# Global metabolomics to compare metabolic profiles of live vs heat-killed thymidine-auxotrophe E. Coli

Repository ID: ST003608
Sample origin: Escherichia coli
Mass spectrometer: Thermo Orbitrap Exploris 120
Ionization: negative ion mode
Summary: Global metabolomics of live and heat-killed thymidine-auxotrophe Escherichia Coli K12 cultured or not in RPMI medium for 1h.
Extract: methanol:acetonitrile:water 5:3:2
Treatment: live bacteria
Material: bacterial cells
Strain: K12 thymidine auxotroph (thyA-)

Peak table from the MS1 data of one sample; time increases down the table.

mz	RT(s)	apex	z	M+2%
109.016	196	7.8e4	-	-
523.217	197	7.9e4	-	-
727.496	197	2.2e5	-	-
396.296	197	1.1e5	-	-
149.905	197	8.7e4	-	-
503.227	197	8.5e4	-	-
648.308	197	4.4e5	-	-
735.519	197	3.5e5	1	-
583.398	197	3.0e5	-	-
565.245	197	1.7e5	-	-
715.423	197	1.7e5	-	-
535.403	197	1.5e5	-	-
592.335	197	1.5e5	-	-
703.512	197	1.3e5	-	-
662.378	197	1.1e5	-	-
329.289	197	1.0e5	-	-
519.257	197	8.0e4	-	-
755.546	198	1.2e5	-	-
761.513	198	1.0e5	-	-
154.881	198	8.0e4	-	-
169.888	198	6.3e4	-	-
764.543	198	1.2e5	-	-
509.323	198	1.1e5	-	-
379.083	198	9.3e4	-	-
661.358	198	8.9e4	-	-
439.284	198	8.4e4	-	-
805.560	198	6.9e4	-	-
369.268	198	4.9e5	-	-
479.118	198	3.6e5	1	-
74.027	198	2.0e5	-	-
650.305	198	2.0e5	-	-
509.394	198	1.8e5	-	-
493.188	198	1.6e5	-	-
511.334	198	1.4e5	-	-
169.389	198	1.4e5	-	-
365.239	198	1.3e5	-	-
678.590	198	1.3e5	-	-
161.914	198	1.2e5	-	-
179.071	198	1.1e5	-	-
84.615	198	8.4e4	-	-
160.937	198	1.3e5	-	-
127.897	198	1.2e5	-	-
256.236	198	1.2e5	-	-
275.049	198	1.2e5	-	-
110.976	198	1.1e5	-	-
824.647	198	1.1e5	-	-
368.250	198	6.8e4	-	-
108.902	199	4.9e5	-	-
482.334	199	2.6e5	-	-
142.973	199	1.3e5	-	-
389.293	199	1.2e5	-	-
239.094	199	1.2e5	-	-
820.496	199	7.7e4	-	-
379.281	199	7.7e4	-	-
65.372	199	7.1e4	-	-
690.283	199	2.0e5	-	-
204.992	199	7.8e4	-	-
734.506	199	7.2e4	-	-
651.515	199	4.0e5	-	-
511.340	199	2.1e5	-	-
669.299	199	1.9e5	-	-
691.529	199	1.5e5	-	-
157.863	199	1.4e5	-	-
336.966	199	1.3e5	-	-
91.816	199	1.1e5	-	-
92.929	199	9.3e4	-	-
803.545	199	9.1e4	-	-
158.941	199	8.3e4	-	-
121.016	199	2.3e5	-	-
169.388	199	1.4e5	-	-
162.866	199	1.4e5	-	-
149.905	199	1.3e5	-	-
588.359	199	1.0e5	-	-
305.216	199	8.8e4	-	-
367.216	199	8.6e4	-	-
704.593	199	7.2e4	-	-
345.175	200	1.2e5	-	-
717.527	200	1.2e5	-	-
349.091	200	4.4e5	-	-
119.947	200	1.1e5	-	-
701.539	200	9.9e4	-	-
581.402	200	6.3e5	-	-
582.438	200	1.7e5	-	-
127.341	200	1.6e5	-	-
404.140	200	1.2e5	-	-
218.941	200	1.0e5	-	-
396.296	200	9.6e4	-	-
443.224	200	8.7e4	-	-
383.238	200	6.9e4	-	-
160.869	201	1.2e5	-	-
121.030	201	1.2e5	-	-
501.230	201	1.1e5	-	-
168.989	201	9.7e4	-	-
457.275	201	9.1e4	-	-
899.625	201	7.9e4	-	-
792.405	201	7.4e4	-	-
682.546	201	5.9e5	-	-
169.389	201	1.2e5	-	-
419.169	201	1.1e5	-	-
448.238	201	1.0e5	-	-
